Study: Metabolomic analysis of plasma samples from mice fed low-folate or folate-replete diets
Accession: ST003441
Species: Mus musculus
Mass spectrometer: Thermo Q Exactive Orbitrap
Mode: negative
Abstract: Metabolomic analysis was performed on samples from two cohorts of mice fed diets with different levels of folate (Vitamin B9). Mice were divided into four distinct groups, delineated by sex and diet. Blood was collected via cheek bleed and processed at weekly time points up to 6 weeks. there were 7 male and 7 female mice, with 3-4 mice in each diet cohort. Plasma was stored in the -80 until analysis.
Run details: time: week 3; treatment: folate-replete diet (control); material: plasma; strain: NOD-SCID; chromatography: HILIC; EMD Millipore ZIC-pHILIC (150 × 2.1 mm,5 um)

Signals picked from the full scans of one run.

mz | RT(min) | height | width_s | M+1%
221.801 | 9.63 | 2.7e5 | 80 | 15
145.051 | 9.63 | 1.8e5 | 12 | -
218.811 | 9.63 | 9.5e4 | 14 | -
216.831 | 9.63 | 8.6e4 | 82 | -
293.100 | 9.63 | 8.2e4 | 12 | -
99.045 | 9.63 | 8.1e4 | 19 | -
176.827 | 9.63 | 5.6e4 | 11 | -
217.809 | 9.63 | 4.8e4 | 5 | -
269.965 | 9.63 | 3.6e4 | 9 | -
162.049 | 9.65 | 1.0e5 | 12 | -
218.806 | 9.65 | 7.9e4 | 11 | -
453.928 | 9.65 | 7.7e4 | 15 | -
144.067 | 9.65 | 6.8e4 | 19 | -
116.929 | 9.65 | 6.7e4 | 28 | -
215.812 | 9.65 | 6.6e4 | 13 | -
301.059 | 9.65 | 5.8e4 | 9 | -
214.811 | 9.65 | 5.6e4 | 13 | -
170.046 | 9.65 | 5.6e4 | 24 | -
217.813 | 9.65 | 3.6e4 | 11 | -
225.100 | 9.67 | 2.4e5 | 9 | -
265.020 | 9.67 | 5.4e4 | 13 | -
298.990 | 9.67 | 4.9e4 | 11 | -
321.131 | 9.67 | 4.9e4 | 8 | -
207.037 | 9.67 | 4.8e4 | 9 | -
305.012 | 9.67 | 4.1e4 | 21 | -
162.961 | 9.67 | 3.6e4 | 8 | -
117.056 | 9.67 | 3.3e4 | 7 | -
324.094 | 9.69 | 2.5e5 | 12 | 12
239.066 | 9.69 | 7.5e4 | 11 | -
199.073 | 9.69 | 6.8e4 | 12 | -
156.944 | 9.69 | 6.2e4 | 17 | -
166.030 | 9.69 | 6.2e4 | 9 | -
298.914 | 9.69 | 3.9e4 | 13 | -
243.063 | 9.73 | 2.1e5 | 12 | -
288.909 | 9.73 | 1.2e5 | 18 | -
329.031 | 9.73 | 1.1e5 | 9 | -
86.025 | 9.73 | 8.3e4 | 15 | -
297.083 | 9.73 | 8.2e4 | 13 | -
221.155 | 9.73 | 4.4e4 | 73 | -
258.071 | 9.73 | 4.0e4 | 6 | -
364.890 | 9.73 | 3.7e4 | 11 | -
220.937 | 9.73 | 3.4e4 | 14 | -
259.921 | 9.73 | 3.2e4 | 13 | -
286.912 | 9.75 | 2.4e5 | 17 | -
210.932 | 9.75 | 2.1e5 | 22 | -
272.087 | 9.75 | 1.3e5 | 9 | -
161.057 | 9.75 | 1.2e5 | 13 | -
204.052 | 9.75 | 1.0e5 | 12 | -
261.073 | 9.75 | 8.3e4 | 13 | -
281.087 | 9.75 | 4.4e4 | 7 | -
255.040 | 9.75 | 3.5e4 | 7 | -
305.052 | 9.75 | 3.5e4 | 29 | -
251.032 | 9.77 | 1.8e5 | 9 | -
193.036 | 9.77 | 7.6e4 | 18 | -
234.922 | 9.77 | 7.3e4 | 13 | -
265.148 | 9.77 | 6.0e4 | 55 | -
236.106 | 9.77 | 5.5e4 | 47 | -
238.128 | 9.77 | 4.1e4 | 56 | -
287.912 | 9.77 | 3.7e4 | 13 | -
231.982 | 9.77 | 3.7e4 | 8 | -
323.063 | 9.77 | 3.6e4 | 39 | -
134.048 | 9.77 | 3.4e4 | 8 | -
232.047 | 9.77 | 3.4e4 | 20 | -
200.057 | 9.77 | 3.3e4 | 20 | -
265.083 | 9.79 | 2.3e5 | 9 | -
288.106 | 9.79 | 2.1e5 | 8 | -
355.979 | 9.79 | 2.0e5 | 7 | -
446.153 | 9.79 | 2.0e5 | 8 | 16
235.067 | 9.79 | 1.9e5 | 7 | -
144.028 | 9.79 | 1.2e5 | 8 | -
175.062 | 9.79 | 9.5e4 | 27 | -
292.892 | 9.79 | 8.8e4 | 15 | -
308.043 | 9.79 | 7.9e4 | 9 | -
307.115 | 9.79 | 7.6e4 | 11 | -
72.009 | 9.79 | 6.9e4 | 11 | -
209.935 | 9.79 | 6.7e4 | 19 | -
238.040 | 9.79 | 6.2e4 | 9 | -
556.167 | 9.79 | 5.7e4 | 14 | -
315.124 | 9.79 | 5.5e4 | 8 | -
293.080 | 9.79 | 5.3e4 | 8 | -
239.900 | 9.79 | 3.7e4 | 7 | -
413.086 | 9.79 | 3.6e4 | 5 | -
326.056 | 9.79 | 3.4e4 | 5 | -
282.008 | 9.81 | 1.8e5 | 9 | -
382.101 | 9.81 | 1.5e5 | 11 | -
233.925 | 9.81 | 1.1e5 | 15 | -
77.029 | 9.81 | 1.0e5 | 11 | -
337.968 | 9.81 | 1.0e5 | 8 | -
279.000 | 9.81 | 8.8e4 | 9 | 29
310.903 | 9.81 | 7.7e4 | 15 | -
253.042 | 9.81 | 7.6e4 | 7 | -
236.031 | 9.81 | 7.4e4 | 8 | -
182.013 | 9.81 | 6.8e4 | 9 | -
292.085 | 9.81 | 6.7e4 | 8 | -
279.998 | 9.81 | 6.1e4 | 9 | -
217.072 | 9.81 | 5.4e4 | 31 | -
148.062 | 9.81 | 4.9e4 | 9 | -
268.902 | 9.81 | 4.8e4 | 12 | -
208.010 | 9.81 | 4.6e4 | 12 | -
857.525 | 9.81 | 4.5e4 | 29 | -
199.098 | 9.81 | 4.0e4 | 81 | -
144.016 | 9.81 | 3.9e4 | 8 | -
164.003 | 9.81 | 3.7e4 | 6 | -
219.993 | 9.81 | 3.7e4 | 5 | -
159.993 | 9.81 | 3.5e4 | 11 | -
170.083 | 9.81 | 3.4e4 | 72 | -
538.004 | 9.81 | 3.3e4 | 7 | -
284.991 | 9.81 | 3.2e4 | 7 | -
359.986 | 9.81 | 3.1e4 | 5 | -
340.068 | 9.83 | 1.2e5 | 13 | 35
238.109 | 9.83 | 1.1e5 | 84 | -
337.078 | 9.83 | 9.6e4 | 15 | -
189.041 | 9.83 | 9.6e4 | 13 | -
279.085 | 9.83 | 7.6e4 | 7 | -
211.025 | 9.83 | 5.5e4 | 12 | -
388.015 | 9.83 | 5.1e4 | 7 | -
845.581 | 9.83 | 4.2e4 | 67 | -
465.992 | 9.83 | 4.1e4 | 6 | -
107.039 | 9.83 | 3.5e4 | 7 | -
164.036 | 9.83 | 3.5e4 | 27 | -
295.095 | 9.83 | 3.5e4 | 7 | -
177.093 | 9.83 | 3.4e4 | 165 | -
323.096 | 9.83 | 3.3e4 | 8 | -
289.994 | 9.83 | 3.3e4 | 6 | -
139.007 | 9.85 | 3.5e5 | 29 | -
212.835 | 9.85 | 1.8e5 | 116 | -
301.114 | 9.85 | 1.1e5 | 11 | -
329.125 | 9.85 | 9.0e4 | 64 | -
140.072 | 9.85 | 8.6e4 | 85 | -
201.077 | 9.85 | 5.9e4 | 36 | -
152.053 | 9.85 | 5.5e4 | 11 | -
299.057 | 9.85 | 4.1e4 | 12 | -
227.093 | 9.85 | 4.0e4 | 51 | -
272.884 | 9.85 | 3.9e4 | 53 | -
310.130 | 9.85 | 3.7e4 | 41 | -
172.993 | 9.85 | 3.5e4 | 11 | -
239.093 | 9.85 | 3.2e4 | 8 | -
397.990 | 9.87 | 1.3e5 | 11 | -
191.057 | 9.87 | 1.1e5 | 27 | -
239.141 | 9.87 | 1.0e5 | 104 | -
207.051 | 9.87 | 1.0e5 | 15 | -
129.033 | 9.87 | 5.6e4 | 12 | -
127.040 | 9.87 | 5.2e4 | 95 | -
205.036 | 9.87 | 4.6e4 | 20 | -
219.172 | 9.87 | 4.4e4 | 33 | -
483.139 | 9.87 | 4.3e4 | 11 | -
260.078 | 9.87 | 3.8e4 | 12 | -
147.043 | 9.89 | 3.7e5 | 11 | -
168.028 | 9.89 | 3.3e5 | 12 | -
102.056 | 9.89 | 3.1e5 | 12 | -
488.163 | 9.89 | 1.2e5 | 11 | -
404.003 | 9.89 | 1.0e5 | 11 | -
293.043 | 9.89 | 4.5e4 | 9 | -
277.145 | 9.89 | 4.5e4 | 25 | -
215.093 | 9.89 | 4.4e4 | 46 | -
365.060 | 9.89 | 4.3e4 | 8 | -
201.041 | 9.89 | 3.5e4 | 31 | -
184.002 | 9.89 | 3.4e4 | 11 | -
363.149 | 9.89 | 3.3e4 | 9 | -
107.067 | 9.91 | 2.1e5 | 9 | -
321.096 | 9.91 | 1.9e5 | 8 | -
315.082 | 9.91 | 1.1e5 | 8 | -
321.086 | 9.91 | 1.1e5 | 13 | -
494.177 | 9.91 | 1.0e5 | 12 | -
299.104 | 9.91 | 8.6e4 | 11 | -
320.012 | 9.91 | 7.5e4 | 9 | -
327.110 | 9.91 | 6.5e4 | 9 | -
465.305 | 9.91 | 4.7e4 | 28 | -
387.141 | 9.91 | 4.4e4 | 8 | -
137.105 | 9.91 | 3.9e4 | 21 | -
327.156 | 9.91 | 3.9e4 | 8 | -
343.124 | 9.93 | 3.1e5 | 9 | 10
349.138 | 9.93 | 2.6e5 | 9 | -
306.077 | 9.93 | 2.0e5 | 35 | -
516.206 | 9.93 | 1.7e5 | 12 | -
365.106 | 9.93 | 1.5e5 | 9 | -
133.046 | 9.93 | 9.6e4 | 9 | -
343.078 | 9.93 | 7.6e4 | 8 | -
132.080 | 9.93 | 7.4e4 | 9 | -
408.021 | 9.93 | 6.0e4 | 11 | -
205.072 | 9.93 | 5.8e4 | 68 | -
343.113 | 9.93 | 4.8e4 | 7 | -
363.133 | 9.93 | 4.7e4 | 13 | -
309.081 | 9.93 | 4.6e4 | 33 | -
214.035 | 9.93 | 4.5e4 | 14 | -
562.185 | 9.93 | 3.8e4 | 6 | -
252.037 | 9.93 | 3.8e4 | 8 | -
281.015 | 9.93 | 3.2e4 | 15 | -
348.055 | 9.95 | 3.5e5 | 12 | 10
371.120 | 9.95 | 1.3e5 | 9 | -
426.032 | 9.95 | 9.5e4 | 12 | -
393.149 | 9.95 | 9.1e4 | 9 | -
157.062 | 9.95 | 9.0e4 | 11 | -
182.059 | 9.95 | 8.7e4 | 19 | -
185.057 | 9.95 | 7.4e4 | 11 | -
326.026 | 9.95 | 6.6e4 | 9 | -
268.050 | 9.95 | 5.9e4 | 12 | -
174.083 | 9.95 | 5.6e4 | 7 | -
244.060 | 9.95 | 4.7e4 | 18 | -
214.069 | 9.95 | 4.7e4 | 7 | -
356.041 | 9.95 | 4.7e4 | 9 | -
178.060 | 9.95 | 4.5e4 | 11 | -
184.062 | 9.95 | 4.4e4 | 65 | -
381.081 | 9.95 | 3.8e4 | 6 | -
214.833 | 9.97 | 2.0e5 | 103 | -
385.177 | 9.97 | 1.5e5 | 11 | 20
212.045 | 9.97 | 9.2e4 | 9 | -
175.086 | 9.97 | 8.7e4 | 9 | -
568.246 | 9.97 | 5.5e4 | 7 | -
208.021 | 9.97 | 4.6e4 | 12 | -
269.076 | 9.97 | 4.4e4 | 8 | -
114.902 | 9.97 | 4.2e4 | 85 | -
177.041 | 9.99 | 1.7e5 | 18 | -
236.063 | 9.99 | 1.5e5 | 13 | -
354.153 | 9.99 | 4.9e4 | 13 | -
283.105 | 10.01 | 2.7e5 | 11 | 15
300.050 | 10.01 | 2.6e5 | 13 | -
239.116 | 10.01 | 4.4e4 | 7 | -
166.994 | 10.01 | 4.1e4 | 82 | -
230.046 | 10.01 | 4.0e4 | 11 | -
139.040 | 10.01 | 3.8e4 | 25 | -
305.088 | 10.01 | 3.5e4 | 6 | -
115.040 | 10.03 | 3.6e5 | 6 | -
872.606 | 10.03 | 7.2e4 | 210 | -
267.073 | 10.03 | 7.0e4 | 13 | -
302.035 | 10.03 | 5.2e4 | 11 | -
307.081 | 10.03 | 4.0e4 | 20 | -
334.119 | 10.05 | 1.0e5 | 9 | -
329.109 | 10.05 | 7.9e4 | 7 | -
186.041 | 10.05 | 5.0e4 | 19 | -
155.035 | 10.05 | 3.2e4 | 31 | -
115.004 | 10.07 | 1.7e5 | 17 | -
142.051 | 10.07 | 1.4e5 | 12 | -
245.013 | 10.07 | 1.4e5 | 12 | -
182.044 | 10.07 | 1.2e5 | 9 | -
133.028 | 10.07 | 1.0e5 | 11 | -
356.101 | 10.07 | 4.2e4 | 7 | -
225.052 | 10.07 | 3.1e4 | 8 | -
136.038 | 10.09 | 3.7e5 | 12 | -
139.045 | 10.09 | 1.2e5 | 11 | -
136.044 | 10.09 | 1.1e5 | 9 | -
218.068 | 10.09 | 7.5e4 | 14 | -
243.063 | 10.09 | 7.2e4 | 11 | -
311.007 | 10.09 | 5.5e4 | 11 | -
174.997 | 10.09 | 4.8e4 | 9 | -
252.019 | 10.09 | 4.3e4 | 12 | -
320.092 | 10.09 | 4.0e4 | 6 | -
314.043 | 10.09 | 3.8e4 | 7 | -
305.996 | 10.09 | 3.7e4 | 11 | -
187.025 | 10.09 | 3.5e4 | 20 | -
348.130 | 10.09 | 3.3e4 | 7 | -
92.048 | 10.11 | 4.2e5 | 11 | -
292.061 | 10.11 | 2.5e5 | 8 | -
154.013 | 10.11 | 2.4e5 | 11 | -
119.017 | 10.11 | 2.3e5 | 11 | -
297.071 | 10.11 | 2.0e5 | 7 | -
199.016 | 10.11 | 1.1e5 | 11 | -
119.030 | 10.11 | 1.1e5 | 9 | -
383.974 | 10.11 | 9.5e4 | 11 | -
287.050 | 10.11 | 7.6e4 | 7 | -
474.147 | 10.11 | 7.3e4 | 11 | -
251.004 | 10.11 | 3.5e4 | 18 | -
264.988 | 10.11 | 3.3e4 | 8 | -
177.021 | 10.11 | 3.3e4 | 8 | -
169.987 | 10.11 | 3.2e4 | 7 | -
163.025 | 10.13 | 1.5e5 | 11 | -
479.158 | 10.13 | 1.4e5 | 11 | -
331.037 | 10.13 | 6.7e4 | 7 | -
137.045 | 10.13 | 6.6e4 | 8 | -
624.149 | 10.13 | 6.5e4 | 14 | -
194.005 | 10.13 | 5.9e4 | 9 | -
94.984 | 10.13 | 4.7e4 | 36 | -
132.035 | 10.13 | 4.1e4 | 9 | -
388.984 | 10.15 | 1.7e5 | 11 | -
221.067 | 10.15 | 4.8e4 | 21 | -
243.049 | 10.15 | 4.6e4 | 14 | -
204.052 | 10.15 | 4.0e4 | 18 | -
513.124 | 10.15 | 3.7e4 | 7 | -
286.094 | 10.15 | 3.6e4 | 8 | -
466.962 | 10.15 | 3.6e4 | 10 | -
326.962 | 10.17 | 2.2e5 | 11 | -
248.984 | 10.17 | 1.7e5 | 11 | -
212.963 | 10.17 | 1.2e5 | 8 | -
254.035 | 10.17 | 1.2e5 | 10 | -
156.031 | 10.17 | 1.1e5 | 22 | -
404.940 | 10.17 | 5.0e4 | 10 | -
240.001 | 10.17 | 4.7e4 | 12 | -
290.100 | 10.17 | 3.5e4 | 13 | -
229.012 | 10.19 | 2.4e5 | 12 | -
192.989 | 10.19 | 1.3e5 | 11 | -
172.831 | 10.19 | 6.7e4 | 11 | -
202.036 | 10.19 | 5.7e4 | 11 | -
154.999 | 10.19 | 4.8e4 | 13 | -
96.978 | 10.20 | 1.7e5 | 114 | -
268.087 | 10.20 | 1.0e5 | 10 | -
168.837 | 10.20 | 8.1e4 | 12 | -
241.095 | 10.20 | 6.1e4 | 14 | -
218.812 | 10.20 | 4.4e4 | 32 | -
214.811 | 10.20 | 3.6e4 | 12 | -
170.834 | 10.22 | 1.2e5 | 11 | -
147.041 | 10.22 | 4.7e4 | 12 | -
287.912 | 10.22 | 3.6e4 | 23 | -
139.007 | 10.24 | 3.3e5 | 29 | -
220.808 | 10.24 | 5.4e4 | 26 | -
216.811 | 10.24 | 4.7e4 | 27 | -
259.921 | 10.24 | 4.4e4 | 49 | -
116.960 | 10.24 | 3.6e4 | 172 | -
356.977 | 10.24 | 3.3e4 | 15 | -
286.913 | 10.26 | 1.7e5 | 24 | -
73.030 | 10.26 | 1.6e5 | 23 | -
310.903 | 10.26 | 1.5e5 | 25 | 26
210.932 | 10.26 | 1.3e5 | 25 | -
234.922 | 10.26 | 8.7e4 | 26 | -
308.099 | 10.26 | 8.1e4 | 11 | 24
288.910 | 10.26 | 6.8e4 | 26 | -
406.903 | 10.26 | 4.9e4 | 39 | -
136.992 | 10.26 | 4.6e4 | 69 | -
293.892 | 10.26 | 4.3e4 | 26 | -
370.870 | 10.26 | 3.9e4 | 26 | -
316.982 | 10.26 | 3.9e4 | 12 | -
209.935 | 10.26 | 3.8e4 | 17 | -
292.892 | 10.28 | 2.2e5 | 25 | -
155.947 | 10.28 | 1.7e5 | 27 | -
233.925 | 10.28 | 1.5e5 | 23 | -
278.001 | 10.28 | 8.8e4 | 17 | -
74.025 | 10.28 | 6.4e4 | 27 | -
313.932 | 10.28 | 5.1e4 | 23 | -
338.023 | 10.28 | 4.2e4 | 11 | -
155.066 | 10.28 | 4.2e4 | 15 | -
416.000 | 10.28 | 4.0e4 | 10 | -
396.867 | 10.28 | 4.0e4 | 36 | -
294.889 | 10.28 | 3.5e4 | 24 | -
312.061 | 10.28 | 3.3e4 | 14 | -
256.094 | 10.30 | 1.0e5 | 11 | -
277.057 | 10.30 | 6.2e4 | 30 | -
467.142 | 10.30 | 4.9e4 | 21 | -
172.955 | 10.30 | 4.6e4 | 10 | -
411.091 | 10.30 | 4.5e4 | 24 | -
194.026 | 10.30 | 3.5e4 | 17 | -
296.087 | 10.32 | 3.5e5 | 11 | 10
173.958 | 10.32 | 3.1e5 | 29 | 20
174.955 | 10.32 | 2.1e5 | 26 | -
194.906 | 10.32 | 1.4e5 | 69 | -
190.019 | 10.32 | 1.2e5 | 25 | -
318.069 | 10.32 | 8.5e4 | 12 | -
363.984 | 10.32 | 5.0e4 | 19 | -
253.033 | 10.32 | 5.0e4 | 10 | -
192.019 | 10.32 | 4.0e4 | 11 | -
235.954 | 10.32 | 3.3e4 | 25 | -
346.009 | 10.32 | 3.2e4 | 11 | -
203.068 | 10.34 | 2.9e5 | 11 | 8
210.029 | 10.34 | 2.8e5 | 10 | -
185.057 | 10.34 | 2.3e5 | 11 | -
112.041 | 10.34 | 2.2e5 | 19 | -
232.011 | 10.34 | 1.5e5 | 12 | -
78.959 | 10.34 | 1.2e5 | 19 | -
166.015 | 10.34 | 1.2e5 | 8 | -
122.025 | 10.34 | 8.3e4 | 8 | -
648.203 | 10.34 | 4.9e4 | 15 | -
377.205 | 10.34 | 3.4e4 | 8 | -
338.896 | 10.34 | 3.2e4 | 31 | -
288.007 | 10.34 | 3.1e4 | 10 | -
133.015 | 10.36 | 1.2e5 | 11 | -
357.105 | 10.36 | 9.6e4 | 12 | -
115.044 | 10.36 | 5.3e4 | 17 | -
325.114 | 10.36 | 4.5e4 | 12 | -
141.067 | 10.36 | 4.5e4 | 13 | -
296.039 | 10.36 | 4.3e4 | 13 | -
243.099 | 10.36 | 4.1e4 | 14 | -
303.132 | 10.38 | 3.5e5 | 11 | 12
193.036 | 10.38 | 2.4e5 | 13 | -
157.015 | 10.38 | 1.0e5 | 23 | -
225.050 | 10.38 | 8.0e4 | 11 | -
328.982 | 10.38 | 7.7e4 | 12 | -
278.999 | 10.38 | 4.6e4 | 12 | -
222.008 | 10.40 | 2.2e5 | 11 | -
251.004 | 10.40 | 1.4e5 | 11 | -
250.008 | 10.40 | 4.0e4 | 10 | -
156.944 | 10.42 | 1.4e5 | 26 | -
398.974 | 10.42 | 3.4e4 | 8 | -
258.922 | 10.44 | 2.5e5 | 48 | -
358.881 | 10.44 | 7.1e4 | 35 | -
206.047 | 10.44 | 6.4e4 | 36 | -
168.991 | 10.44 | 4.0e4 | 12 | -
122.968 | 10.46 | 8.3e4 | 42 | -
258.039 | 10.46 | 6.1e4 | 10 | -
140.979 | 10.46 | 5.9e4 | 36 | -
328.926 | 10.46 | 4.3e4 | 39 | -
218.807 | 10.46 | 3.5e4 | 24 | -
162.961 | 10.48 | 1.1e5 | 31 | -
276.932 | 10.48 | 9.8e4 | 37 | -
260.024 | 10.48 | 9.3e4 | 14 | -
298.914 | 10.48 | 8.8e4 | 37 | -
134.973 | 10.48 | 7.8e4 | 35 | -
204.914 | 10.48 | 7.1e4 | 27 | -
335.903 | 10.48 | 5.7e4 | 42 | -
172.955 | 10.48 | 5.4e4 | 10 | -
180.959 | 10.48 | 5.1e4 | 30 | -
244.906 | 10.48 | 3.7e4 | 24 | -
203.835 | 10.50 | 1.9e5 | 114 | -
